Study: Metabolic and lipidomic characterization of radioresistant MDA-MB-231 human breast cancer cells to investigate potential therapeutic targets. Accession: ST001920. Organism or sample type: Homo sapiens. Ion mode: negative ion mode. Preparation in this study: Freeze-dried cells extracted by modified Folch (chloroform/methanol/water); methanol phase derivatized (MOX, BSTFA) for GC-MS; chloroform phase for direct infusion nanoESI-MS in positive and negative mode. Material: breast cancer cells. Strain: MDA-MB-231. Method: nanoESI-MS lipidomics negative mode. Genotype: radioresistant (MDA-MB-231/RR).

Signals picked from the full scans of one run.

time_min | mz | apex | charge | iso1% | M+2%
1.35 | 562.7 | 1.2e4 | - | - | -
1.38 | 561.1 | 9.1e3 | - | - | -
1.38 | 564.8 | 1.4e4 | - | - | -
1.38 | 535.0 | 1.1e4 | - | - | -
1.38 | 807.1 | 8.6e3 | - | - | -
1.38 | 610.2 | 8.3e3 | - | - | -
1.40 | 565.1 | 1.6e4 | - | - | -
1.40 | 535.2 | 1.1e4 | - | - | -
1.40 | 584.4 | 1.1e4 | - | - | -
1.40 | 760.5 | 9.5e3 | 1 | 61 | -
1.40 | 562.9 | 2.1e4 | - | - | -
1.40 | 807.4 | 1.3e4 | - | - | -
1.40 | 807.9 | 1.1e4 | 1 | 66 | -
1.40 | 586.5 | 9.9e3 | - | - | -
1.42 | 585.2 | 2.1e4 | - | - | -
1.42 | 594.3 | 1.4e4 | - | - | -
1.42 | 759.9 | 1.3e4 | - | - | -
1.42 | 561.0 | 9.8e3 | - | - | -
1.42 | 583.5 | 8.7e3 | - | - | -
1.42 | 584.6 | 1.9e4 | - | - | -
1.42 | 535.1 | 1.3e4 | - | - | -
1.42 | 610.9 | 1.0e4 | - | - | -
1.42 | 606.7 | 9.0e3 | 1 | 60 | -
1.43 | 536.8 | 1.2e4 | - | - | -
1.43 | 610.4 | 1.0e4 | - | - | -
1.43 | 615.9 | 8.9e3 | 1 | 45 | -
1.43 | 560.8 | 8.7e3 | - | - | -
1.43 | 537.3 | 1.2e4 | - | - | -
1.43 | 785.0 | 1.1e4 | - | - | -
1.43 | 785.3 | 1.5e4 | - | - | -
1.43 | 608.6 | 1.0e4 | - | - | -
1.43 | 809.3 | 8.3e3 | - | - | -
1.44 | 594.1 | 1.3e4 | 1 | 52 | -
1.44 | 586.4 | 1.1e4 | - | - | -
1.44 | 582.8 | 1.1e4 | - | - | -
1.44 | 610.0 | 8.6e3 | - | - | -
1.44 | 785.8 | 2.6e4 | 1 | 75 | -
1.44 | 586.8 | 1.5e4 | 1 | 41 | -
1.44 | 759.6 | 1.1e4 | - | - | -
1.44 | 608.9 | 1.1e4 | - | - | -
1.45 | 584.9 | 2.5e4 | - | - | -
1.45 | 563.0 | 2.4e4 | - | - | -
1.45 | 607.0 | 1.1e4 | - | - | -
1.45 | 806.9 | 9.6e3 | - | - | -
1.45 | 565.0 | 1.8e4 | - | - | -
1.45 | 786.7 | 1.9e4 | - | - | -
1.45 | 809.0 | 8.4e3 | 1 | 82 | -
1.46 | 608.2 | 9.6e3 | - | - | -
1.46 | 558.7 | 9.2e3 | - | - | -
1.46 | 785.2 | 1.0e4 | - | - | -
1.46 | 785.5 | 1.8e4 | - | - | -
1.47 | 536.7 | 1.1e4 | - | - | -
1.47 | 535.1 | 1.2e4 | - | - | -
1.47 | 561.9 | 9.5e3 | - | - | -
1.47 | 758.2 | 8.5e3 | - | - | -
1.47 | 584.8 | 2.2e4 | - | - | -
1.47 | 787.2 | 1.7e4 | - | - | -
1.47 | 807.6 | 1.5e4 | - | - | -
1.47 | 560.8 | 9.7e3 | - | - | -
1.47 | 612.0 | 9.4e3 | - | - | -
1.47 | 760.8 | 8.4e3 | - | - | -
1.47 | 583.7 | 8.3e3 | - | - | -
1.48 | 565.3 | 1.6e4 | - | - | -
1.48 | 537.3 | 1.3e4 | - | - | -
1.48 | 784.3 | 9.4e3 | - | - | -
1.49 | 759.9 | 1.2e4 | - | - | -
1.49 | 760.3 | 1.1e4 | - | - | -
1.49 | 537.0 | 1.5e4 | 1 | 45 | -
1.50 | 562.3 | 1.7e4 | - | - | -
1.50 | 785.3 | 1.2e4 | - | - | -
1.50 | 594.3 | 1.1e4 | - | - | -
1.52 | 585.0 | 2.1e4 | 1 | 55 | -
1.52 | 788.8 | 1.2e4 | - | - | -
1.52 | 564.2 | 1.9e4 | - | - | -
1.52 | 609.1 | 1.1e4 | - | - | -
1.52 | 583.9 | 1.1e4 | - | - | -
1.52 | 808.8 | 1.0e4 | 1 | 63 | -
1.52 | 561.2 | 9.7e3 | - | - | -
1.52 | 610.8 | 8.8e3 | - | - | -
1.52 | 616.1 | 8.6e3 | - | - | -
1.52 | 786.3 | 2.6e4 | - | - | -
1.52 | 564.4 | 1.5e4 | - | - | -
1.52 | 535.2 | 1.2e4 | - | - | -
1.53 | 608.0 | 1.0e4 | - | - | -
1.53 | 759.6 | 9.5e3 | - | - | -
1.53 | 536.4 | 8.9e3 | - | - | -
1.53 | 788.0 | 1.6e4 | - | - | -
1.53 | 587.3 | 9.7e3 | - | - | -
1.54 | 584.3 | 2.0e4 | - | - | -
1.54 | 807.7 | 1.7e4 | 1 | 60 | -
1.54 | 587.0 | 1.4e4 | - | - | -
1.54 | 608.7 | 1.1e4 | - | - | -
1.54 | 561.9 | 1.0e4 | - | - | -
1.54 | 760.7 | 8.5e3 | - | - | -
1.55 | 786.4 | 3.0e4 | - | - | -
1.55 | 785.9 | 2.9e4 | - | - | -
1.55 | 807.9 | 1.7e4 | 1 | 65 | -
1.55 | 566.3 | 1.0e4 | - | - | -
1.55 | 760.1 | 1.4e4 | - | - | -
1.55 | 563.3 | 2.2e4 | - | - | -
1.55 | 588.0 | 9.6e3 | - | - | -
1.56 | 537.3 | 1.3e4 | - | - | -
1.56 | 559.0 | 1.0e4 | - | - | -
1.56 | 757.9 | 8.6e3 | - | - | -
1.56 | 606.9 | 1.0e4 | - | - | -
1.56 | 565.2 | 1.6e4 | - | - | -
1.56 | 759.6 | 1.1e4 | - | - | -
1.56 | 583.0 | 1.0e4 | - | - | -
1.56 | 608.2 | 9.8e3 | - | - | -
1.56 | 786.1 | 3.0e4 | - | - | -
1.56 | 537.1 | 1.6e4 | 1 | 35 | -
1.57 | 585.2 | 2.2e4 | - | - | -
1.57 | 594.3 | 1.4e4 | - | - | -
1.57 | 609.0 | 1.2e4 | - | - | -
1.57 | 558.8 | 1.0e4 | - | - | -
1.57 | 610.4 | 9.8e3 | - | - | -
1.57 | 788.4 | 1.5e4 | - | - | -
1.57 | 760.2 | 1.5e4 | - | - | -
1.57 | 616.0 | 1.0e4 | - | - | -
1.57 | 610.2 | 9.9e3 | - | - | -
1.57 | 611.9 | 9.0e3 | - | - | -
1.57 | 809.8 | 8.8e3 | - | - | -
1.58 | 807.8 | 1.8e4 | 1 | 59 | -
1.58 | 785.1 | 1.5e4 | - | - | -
1.58 | 566.2 | 1.0e4 | - | - | -
1.58 | 586.3 | 1.5e4 | - | - | -
1.58 | 594.1 | 1.4e4 | - | - | -
1.58 | 583.1 | 1.3e4 | - | - | -
1.58 | 564.3 | 1.5e4 | - | - | -
1.58 | 585.9 | 1.5e4 | - | - | -
1.58 | 587.7 | 8.2e3 | - | - | -
1.58 | 607.1 | 9.8e3 | - | - | -
1.58 | 611.2 | 9.3e3 | - | - | -
1.58 | 613.0 | 8.5e3 | - | - | -
1.59 | 562.5 | 1.8e4 | - | - | -
1.59 | 807.4 | 1.7e4 | - | - | -
1.59 | 565.0 | 1.6e4 | - | - | -
1.59 | 535.2 | 1.2e4 | - | - | -
1.59 | 582.4 | 9.3e3 | - | - | -
1.59 | 583.8 | 9.3e3 | - | - | -
1.59 | 788.2 | 1.9e4 | - | - | -
1.59 | 537.2 | 1.5e4 | - | - | -
1.59 | 594.2 | 1.4e4 | - | - | -
1.59 | 586.2 | 1.4e4 | - | - | -
1.59 | 563.1 | 2.4e4 | - | - | -
1.59 | 787.2 | 1.9e4 | - | - | -
1.59 | 566.1 | 1.1e4 | - | - | -
1.59 | 583.3 | 1.1e4 | - | - | -
1.59 | 784.1 | 9.9e3 | - | - | -
1.59 | 758.1 | 8.7e3 | - | - | -
1.60 | 565.3 | 1.4e4 | - | - | -
1.60 | 611.0 | 1.0e4 | - | - | -
1.60 | 761.2 | 9.1e3 | - | - | -
1.60 | 885.6 | 8.3e3 | 1 | 62 | -
1.61 | 536.4 | 9.3e3 | - | - | -
1.61 | 807.8 | 1.6e4 | - | - | -
1.61 | 787.4 | 1.5e4 | - | - | -
1.61 | 760.0 | 1.4e4 | - | - | -
1.61 | 565.0 | 1.8e4 | - | - | -
1.61 | 586.8 | 1.6e4 | - | - | -
1.61 | 759.9 | 1.4e4 | - | - | -
1.61 | 608.9 | 1.2e4 | - | - | -
1.61 | 535.1 | 1.2e4 | - | - | -
1.61 | 561.2 | 9.9e3 | - | - | -
1.61 | 608.4 | 9.4e3 | - | - | -
1.62 | 786.0 | 3.0e4 | - | - | -
1.62 | 807.6 | 1.8e4 | - | - | -
1.62 | 807.3 | 1.7e4 | - | - | -
1.62 | 609.1 | 1.2e4 | - | - | -
1.62 | 559.1 | 9.0e3 | - | - | -
1.62 | 783.9 | 8.3e3 | - | - | -
1.63 | 584.5 | 1.9e4 | - | - | -
1.63 | 808.3 | 1.6e4 | - | - | -
1.63 | 562.0 | 1.0e4 | - | - | -
1.63 | 608.3 | 1.0e4 | - | - | -
1.63 | 761.0 | 9.6e3 | - | - | -
1.63 | 536.3 | 8.9e3 | - | - | -
1.63 | 563.1 | 2.5e4 | - | - | -
1.63 | 535.4 | 9.7e3 | - | - | -
1.64 | 611.9 | 8.4e3 | - | - | -
1.64 | 786.6 | 2.6e4 | - | - | -
1.64 | 584.8 | 2.5e4 | - | - | -
1.64 | 582.5 | 9.7e3 | - | - | -
1.64 | 785.3 | 1.5e4 | - | - | -
1.64 | 789.0 | 8.6e3 | - | - | -
1.64 | 785.7 | 2.9e4 | - | - | -
1.64 | 565.3 | 1.5e4 | - | - | -
1.64 | 594.2 | 1.5e4 | - | - | -
1.64 | 607.1 | 1.3e4 | - | - | -
1.64 | 583.0 | 1.1e4 | - | - | -
1.64 | 534.8 | 9.5e3 | - | - | -
1.64 | 758.4 | 8.7e3 | - | - | -
1.65 | 806.7 | 9.4e3 | - | - | -
1.65 | 808.0 | 1.6e4 | - | - | -
1.65 | 563.8 | 1.5e4 | - | - | -
1.65 | 788.6 | 1.4e4 | - | - | -
1.65 | 784.2 | 8.6e3 | - | - | -
1.65 | 596.1 | 8.3e3 | - | - | -
1.66 | 808.5 | 1.2e4 | - | - | -
1.66 | 559.0 | 1.1e4 | - | - | -
1.66 | 563.1 | 2.5e4 | - | - | -
1.66 | 760.0 | 1.5e4 | - | - | -
1.66 | 584.0 | 1.3e4 | - | - | -
1.66 | 610.1 | 1.1e4 | - | - | -
1.66 | 786.1 | 3.2e4 | 1 | 62 | -
1.66 | 608.2 | 9.8e3 | - | - | -
1.66 | 583.2 | 9.2e3 | - | - | -
1.66 | 760.2 | 1.4e4 | - | - | -
1.66 | 807.0 | 1.1e4 | - | - | -
1.66 | 784.9 | 1.1e4 | - | - | -
1.66 | 616.0 | 1.0e4 | - | - | -
1.66 | 758.1 | 1.0e4 | - | - | -
1.66 | 585.8 | 1.5e4 | - | - | -
1.66 | 560.8 | 9.5e3 | - | - | -
1.66 | 759.4 | 9.2e3 | - | - | -
1.66 | 612.1 | 9.2e3 | - | - | -
1.67 | 611.1 | 1.0e4 | - | - | -
1.67 | 808.5 | 1.3e4 | - | - | -
1.67 | 587.0 | 1.3e4 | - | - | -
1.67 | 564.7 | 1.4e4 | - | - | -
1.67 | 808.9 | 1.0e4 | 1 | 65 | -
1.67 | 610.9 | 9.9e3 | - | - | -
1.67 | 784.1 | 8.7e3 | - | - | -
1.67 | 585.2 | 2.2e4 | - | - | -
1.67 | 787.0 | 1.9e4 | - | - | -
1.67 | 616.3 | 8.3e3 | - | - | -
1.68 | 566.3 | 1.1e4 | - | - | -
1.68 | 611.3 | 1.0e4 | - | - | -
1.68 | 610.6 | 9.4e3 | - | - | -
1.68 | 806.6 | 8.5e3 | - | - | -
1.68 | 788.1 | 1.8e4 | - | - | -
1.68 | 537.2 | 1.7e4 | - | - | -
1.68 | 759.7 | 1.3e4 | - | - | -
1.68 | 760.5 | 1.3e4 | 1 | 69 | -
1.68 | 786.2 | 2.9e4 | - | - | -
1.68 | 535.1 | 1.2e4 | - | - | -
1.68 | 809.3 | 9.1e3 | - | - | -
1.68 | 807.7 | 1.8e4 | - | - | -
1.68 | 557.0 | 9.6e3 | 1 | 47 | -
1.69 | 565.3 | 1.8e4 | - | - | -
1.69 | 564.1 | 1.8e4 | - | - | -
1.69 | 562.4 | 1.1e4 | - | - | -
1.69 | 560.9 | 9.2e3 | - | - | -
1.69 | 587.3 | 1.3e4 | - | - | -
1.69 | 539.1 | 8.6e3 | 1 | 55 | -
1.70 | 788.3 | 1.4e4 | 1 | 55 | -
1.70 | 562.2 | 1.2e4 | - | - | -
1.70 | 561.2 | 1.1e4 | - | - | -
1.70 | 559.1 | 1.0e4 | - | - | -
1.70 | 608.4 | 8.4e3 | - | - | -
1.70 | 606.9 | 8.4e3 | - | - | -
1.70 | 584.9 | 2.2e4 | 1 | 52 | -
1.71 | 759.8 | 1.1e4 | - | - | -
1.71 | 564.3 | 1.8e4 | - | - | -
1.71 | 760.3 | 1.4e4 | - | - | -
1.71 | 808.2 | 1.1e4 | - | - | -
1.71 | 565.0 | 1.8e4 | - | - | -
1.71 | 788.6 | 1.2e4 | - | - | -
1.71 | 586.7 | 1.0e4 | - | - | -
1.71 | 583.2 | 9.2e3 | - | - | -
1.73 | 562.5 | 1.4e4 | - | - | -
1.73 | 587.5 | 8.3e3 | - | - | -
1.73 | 759.9 | 1.1e4 | - | - | -
1.73 | 594.1 | 9.6e3 | - | - | -
1.74 | 585.2 | 1.9e4 | - | - | -
1.74 | 785.2 | 1.4e4 | - | - | -
1.74 | 787.8 | 1.2e4 | - | - | -
1.74 | 610.2 | 9.7e3 | - | - | -
1.74 | 594.4 | 8.9e3 | - | - | -
1.74 | 584.4 | 1.9e4 | - | - | -
1.75 | 587.1 | 1.2e4 | - | - | -
1.75 | 559.1 | 9.1e3 | - | - | -
1.76 | 565.3 | 1.3e4 | - | - | -
1.76 | 807.7 | 1.1e4 | - | - | -
1.76 | 537.1 | 1.6e4 | - | - | -
1.76 | 785.2 | 1.2e4 | - | - | -
1.76 | 586.3 | 1.1e4 | - | - | -
1.76 | 586.4 | 9.5e3 | - | - | -
1.76 | 788.7 | 9.2e3 | 1 | 40 | 26
1.77 | 584.8 | 2.5e4 | - | - | -
1.77 | 563.9 | 1.6e4 | - | - | -
1.77 | 760.1 | 1.2e4 | - | - | -
1.77 | 583.2 | 9.7e3 | - | - | -
1.77 | 610.4 | 9.6e3 | - | - | -
1.77 | 562.3 | 9.3e3 | - | - | -
1.77 | 587.1 | 1.2e4 | - | - | -
1.77 | 566.3 | 9.6e3 | - | - | -
1.77 | 808.1 | 8.9e3 | - | - | -
1.77 | 562.6 | 1.3e4 | 1 | 5 | -
1.77 | 564.7 | 1.0e4 | - | - | -
1.95 | 794.9 | 1.2e4 | - | - | -
1.98 | 585.0 | 2.6e4 | - | - | -
1.98 | 537.1 | 2.0e4 | - | - | -
1.98 | 535.0 | 1.5e4 | 1 | 43 | -
1.98 | 594.2 | 1.4e4 | - | - | -
1.98 | 582.5 | 1.1e4 | - | - | -
1.98 | 583.0 | 1.1e4 | - | - | -
1.98 | 785.6 | 1.1e4 | - | - | -
1.98 | 559.1 | 9.7e3 | - | - | -
1.98 | 606.9 | 9.1e3 | - | - | -
